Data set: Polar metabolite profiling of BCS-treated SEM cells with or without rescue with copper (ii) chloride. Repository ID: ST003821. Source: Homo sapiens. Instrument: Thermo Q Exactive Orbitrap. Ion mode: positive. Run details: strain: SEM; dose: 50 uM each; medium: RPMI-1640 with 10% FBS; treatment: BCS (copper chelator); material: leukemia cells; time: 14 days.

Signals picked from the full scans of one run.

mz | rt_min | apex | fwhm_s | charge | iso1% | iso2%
219.026 | 10.68 | 2.0e5 | 9 | - | - | -
431.078 | 10.68 | 1.7e5 | 17 | - | - | -
172.116 | 10.68 | 1.6e5 | 35 | - | - | -
385.002 | 10.68 | 1.6e5 | 15 | - | - | -
280.066 | 10.68 | 1.5e5 | 14 | - | - | -
390.104 | 10.68 | 1.4e5 | 7 | - | - | -
246.060 | 10.68 | 1.3e5 | 18 | - | - | -
355.062 | 10.68 | 1.2e5 | 10 | - | - | -
176.962 | 10.68 | 1.1e5 | 20 | - | - | -
398.056 | 10.68 | 1.1e5 | 14 | - | - | -
127.050 | 10.68 | 1.1e5 | 18 | - | - | -
162.040 | 10.68 | 1.0e5 | 10 | - | - | -
495.075 | 10.68 | 1.0e5 | 7 | - | - | -
407.074 | 10.68 | 8.6e4 | 6 | - | - | -
359.012 | 10.68 | 7.9e4 | 12 | - | - | -
319.019 | 10.68 | 7.7e4 | 10 | - | - | -
86.096 | 10.68 | 6.8e4 | 15 | - | - | -
212.056 | 10.68 | 6.8e4 | 33 | - | - | -
337.030 | 10.70 | 7.7e5 | 14 | 1 | 17 | -
383.115 | 10.70 | 5.1e5 | 9 | 1 | 19 | -
317.047 | 10.70 | 3.1e5 | 15 | - | - | -
245.026 | 10.70 | 2.4e5 | 10 | - | - | -
223.056 | 10.70 | 2.0e5 | 10 | - | - | -
198.097 | 10.70 | 1.9e5 | 14 | - | - | -
302.070 | 10.70 | 1.9e5 | 12 | - | - | -
391.086 | 10.70 | 1.8e5 | 18 | - | - | -
419.079 | 10.70 | 1.2e5 | 18 | - | - | -
180.050 | 10.70 | 1.2e5 | 12 | - | - | -
380.047 | 10.70 | 1.2e5 | 9 | - | - | -
364.098 | 10.70 | 1.1e5 | 23 | - | - | -
269.027 | 10.70 | 1.1e5 | 12 | - | - | -
297.003 | 10.70 | 9.7e4 | 10 | - | - | -
194.066 | 10.70 | 9.3e4 | 20 | - | - | -
250.056 | 10.70 | 8.8e4 | 29 | - | - | -
129.147 | 10.70 | 6.7e4 | 116 | - | - | -
230.066 | 10.73 | 8.4e5 | 45 | 1 | 11 | -
230.027 | 10.73 | 7.2e5 | 12 | - | - | -
184.049 | 10.73 | 4.8e5 | 10 | - | - | -
347.058 | 10.73 | 2.3e5 | 14 | - | - | -
262.139 | 10.73 | 2.0e5 | 14 | - | - | -
208.045 | 10.73 | 1.9e5 | 15 | - | - | -
272.038 | 10.73 | 1.7e5 | 11 | - | - | -
266.087 | 10.73 | 1.2e5 | 36 | - | - | -
365.009 | 10.73 | 1.1e5 | 10 | - | - | -
287.037 | 10.73 | 1.1e5 | 32 | - | - | -
386.991 | 10.73 | 1.0e5 | 12 | - | - | -
246.001 | 10.73 | 1.0e5 | 12 | - | - | -
121.966 | 10.73 | 6.9e4 | 27 | - | - | -
339.102 | 10.73 | 6.7e4 | 30 | - | - | -
260.076 | 10.75 | 3.6e5 | 36 | - | - | -
304.161 | 10.75 | 1.8e5 | 14 | - | - | -
170.058 | 10.75 | 1.3e5 | 17 | - | - | -
294.082 | 10.75 | 1.1e5 | 60 | - | - | -
142.050 | 10.75 | 7.4e4 | 33 | - | - | -
347.071 | 10.78 | 3.2e5 | 18 | - | - | -
369.052 | 10.78 | 1.7e5 | 12 | - | - | -
150.998 | 10.78 | 1.5e5 | 24 | - | - | -
342.102 | 10.78 | 9.7e4 | 24 | - | - | -
222.982 | 10.78 | 8.1e4 | 18 | - | - | -
299.037 | 10.78 | 7.9e4 | 21 | - | - | -
305.047 | 10.78 | 7.9e4 | 20 | - | - | -
449.089 | 10.78 | 7.5e4 | 35 | - | - | -
283.042 | 10.80 | 1.4e5 | 21 | - | - | -
178.993 | 10.80 | 1.1e5 | 9 | - | - | -
222.040 | 10.80 | 9.3e4 | 9 | - | - | -
447.066 | 10.83 | 2.7e5 | 11 | - | - | -
142.948 | 10.85 | 1.4e5 | 14 | - | - | -
324.058 | 10.85 | 1.4e5 | 11 | - | - | -
125.071 | 10.85 | 1.3e5 | 175 | - | - | -
171.005 | 10.88 | 2.2e5 | 12 | - | - | -
192.987 | 10.88 | 9.6e4 | 11 | - | - | -
276.155 | 10.90 | 9.9e4 | 11 | - | - | -
318.092 | 10.95 | 2.8e5 | 12 | - | - | -
205.082 | 10.95 | 1.2e5 | 14 | - | - | -
433.094 | 10.95 | 9.0e4 | 12 | - | - | -
313.029 | 10.98 | 5.0e5 | 14 | - | - | -
307.077 | 10.98 | 3.2e5 | 33 | - | - | -
271.042 | 10.98 | 2.0e5 | 11 | - | - | -
340.086 | 10.98 | 1.7e5 | 17 | - | - | -
291.047 | 10.98 | 1.4e5 | 9 | - | - | -
204.050 | 10.98 | 1.1e5 | 12 | - | - | -
391.006 | 10.98 | 9.5e4 | 12 | - | - | -
243.061 | 10.98 | 8.1e4 | 14 | - | - | -
366.065 | 10.98 | 8.0e4 | 20 | - | - | -
414.950 | 10.98 | 7.7e4 | 8 | - | - | -
252.993 | 11.00 | 5.7e5 | 9 | - | - | -
249.060 | 11.00 | 4.4e5 | 12 | - | - | -
181.008 | 11.00 | 3.9e5 | 11 | - | - | -
336.023 | 11.00 | 3.2e5 | 23 | - | - | -
482.996 | 11.00 | 1.4e5 | 7 | - | - | -
268.967 | 11.00 | 1.1e5 | 9 | - | - | -
329.097 | 11.00 | 8.4e4 | 11 | - | - | -
387.064 | 11.00 | 7.0e4 | 9 | - | - | -
231.050 | 11.00 | 7.0e4 | 13 | - | - | -
228.050 | 11.03 | 7.8e5 | 10 | 1 | 10 | -
231.061 | 11.03 | 2.9e5 | 10 | - | - | -
431.101 | 11.03 | 2.5e5 | 21 | - | - | -
246.985 | 11.03 | 2.2e5 | 9 | - | - | -
319.063 | 11.03 | 1.6e5 | 36 | - | - | -
219.050 | 11.03 | 1.4e5 | 14 | - | - | -
224.076 | 11.03 | 1.4e5 | 36 | - | - | -
335.058 | 11.03 | 1.2e5 | 9 | - | - | -
185.044 | 11.03 | 7.8e4 | 13 | - | - | -
294.116 | 11.03 | 7.7e4 | 51 | - | - | -
210.061 | 11.05 | 7.3e5 | 10 | - | - | -
226.056 | 11.05 | 2.7e5 | 10 | - | - | -
274.056 | 11.05 | 2.2e5 | 10 | - | - | -
589.042 | 11.05 | 1.7e5 | 7 | - | - | -
330.102 | 11.05 | 1.0e5 | 10 | - | - | -
427.094 | 11.05 | 7.7e4 | 15 | - | - | -
759.968 | 11.08 | 2.1e5 | 10 | 1 | 31 | -
191.066 | 11.08 | 1.8e5 | 19 | - | - | -
180.050 | 11.08 | 1.4e5 | 15 | - | - | -
259.056 | 11.08 | 9.6e4 | 10 | - | - | -
282.082 | 11.08 | 8.1e4 | 13 | - | - | -
273.072 | 11.08 | 7.4e4 | 33 | - | - | -
240.142 | 11.08 | 6.5e4 | 9 | - | - | -
737.990 | 11.10 | 8.3e5 | 10 | 1 | 34 | 19
291.082 | 11.10 | 6.9e5 | 15 | 1 | 10 | -
422.035 | 11.10 | 2.7e5 | 13 | - | - | -
753.963 | 11.10 | 1.8e5 | 10 | - | - | -
584.087 | 11.13 | 6.2e5 | 12 | 1 | 18 | -
627.945 | 11.13 | 3.0e5 | 12 | 1 | 27 | -
154.098 | 11.13 | 9.1e4 | 42 | - | - | -
193.159 | 11.13 | 8.4e4 | 214 | - | - | -
506.256 | 11.13 | 7.9e4 | 62 | - | - | -
198.149 | 11.13 | 7.4e4 | 480 | - | - | -
601.951 | 11.15 | 3.3e5 | 13 | 1 | 21 | -
551.953 | 11.15 | 2.9e5 | 13 | 1 | 31 | -
139.018 | 11.15 | 2.7e5 | 15 | - | - | -
547.000 | 11.15 | 2.6e5 | 13 | 1 | 23 | -
545.950 | 11.15 | 2.2e5 | 7 | - | - | -
586.974 | 11.15 | 1.7e5 | 10 | - | - | -
563.920 | 11.15 | 7.8e4 | 10 | - | - | -
180.044 | 11.15 | 7.6e4 | 12 | - | - | -
164.128 | 11.15 | 7.5e4 | 24 | - | - | -
850.016 | 11.15 | 7.3e4 | 13 | - | - | -
560.922 | 11.18 | 7.4e5 | 13 | 1 | 12 | -
589.008 | 11.18 | 7.0e5 | 15 | 1 | 33 | 21
97.991 | 11.18 | 2.1e5 | 28 | - | - | -
260.197 | 11.18 | 2.0e5 | 16 | - | - | -
194.085 | 11.18 | 1.5e5 | 31 | - | - | -
400.242 | 11.18 | 8.0e4 | 451 | - | - | -
104.107 | 11.20 | 3.2e5 | 28 | - | - | -
153.993 | 11.20 | 1.4e5 | 15 | - | - | -
206.113 | 11.20 | 1.2e5 | 16 | - | - | -
313.175 | 11.20 | 7.6e4 | 95 | - | - | -
213.094 | 11.20 | 6.6e4 | 15 | - | - | -
369.099 | 11.20 | 6.6e4 | 7 | - | - | -
518.256 | 11.23 | 1.3e5 | 36 | - | - | -
140.034 | 11.23 | 1.2e5 | 105 | - | - | -
212.084 | 11.23 | 1.1e5 | 15 | - | - | -
112.967 | 11.23 | 1.0e5 | 21 | - | - | -
276.195 | 11.23 | 1.0e5 | 142 | - | - | -
146.118 | 11.23 | 6.8e4 | 10 | - | - | -
348.069 | 11.25 | 4.2e5 | 25 | 1 | 12 | -
177.044 | 11.25 | 4.1e5 | 10 | - | - | -
134.039 | 11.25 | 3.4e5 | 10 | - | - | -
567.967 | 11.25 | 3.0e5 | 19 | - | - | -
243.026 | 11.25 | 2.6e5 | 13 | - | - | -
135.042 | 11.25 | 2.1e5 | 10 | - | - | -
247.056 | 11.25 | 1.7e5 | 16 | - | - | -
545.960 | 11.25 | 1.3e5 | 12 | - | - | -
314.146 | 11.25 | 1.1e5 | 111 | - | - | -
134.038 | 11.25 | 1.1e5 | 12 | - | - | -
175.071 | 11.25 | 9.9e4 | 10 | - | - | -
171.101 | 11.25 | 9.1e4 | 36 | - | - | -
538.084 | 11.25 | 8.7e4 | 6 | - | - | -
134.053 | 11.25 | 8.0e4 | 7 | - | - | -
156.102 | 11.25 | 7.7e4 | 459 | - | - | -
252.997 | 11.25 | 7.7e4 | 18 | - | - | -
372.317 | 11.25 | 7.6e4 | 13 | - | - | -
78.445 | 11.25 | 7.6e4 | 7 | - | - | -
219.057 | 11.25 | 7.5e4 | 24 | - | - | -
87.055 | 11.25 | 7.5e4 | 9 | - | - | -
388.341 | 11.25 | 7.4e4 | 62 | - | - | -
270.116 | 11.25 | 7.1e4 | 51 | - | - | -
213.123 | 11.25 | 6.9e4 | 232 | - | - | -
279.179 | 11.25 | 6.8e4 | 430 | - | - | -
533.999 | 11.25 | 6.8e4 | 18 | - | - | -
179.128 | 11.25 | 6.7e4 | 460 | - | - | -
758.213 | 11.25 | 6.6e4 | 85 | - | - | -
364.064 | 11.28 | 8.1e5 | 10 | - | - | -
178.048 | 11.28 | 4.5e5 | 10 | - | - | -
721.988 | 11.28 | 2.7e5 | 12 | - | - | -
255.028 | 11.28 | 2.6e5 | 12 | - | - | -
736.964 | 11.28 | 2.5e5 | 13 | 1 | 23 | -
157.061 | 11.28 | 1.9e5 | 9 | - | - | -
152.056 | 11.28 | 1.8e5 | 10 | - | - | -
803.987 | 11.28 | 1.7e5 | 13 | - | - | -
200.067 | 11.28 | 1.5e5 | 10 | - | - | -
321.057 | 11.28 | 1.4e5 | 12 | - | - | -
898.031 | 11.28 | 1.4e5 | 9 | - | - | -
130.123 | 11.28 | 1.2e5 | 190 | - | - | -
214.099 | 11.28 | 1.1e5 | 22 | - | - | -
589.950 | 11.28 | 1.0e5 | 27 | - | - | -
904.034 | 11.28 | 1.0e5 | 9 | - | - | -
684.039 | 11.28 | 9.9e4 | 9 | - | - | -
160.037 | 11.28 | 9.8e4 | 6 | - | - | -
281.099 | 11.28 | 9.8e4 | 50 | - | - | -
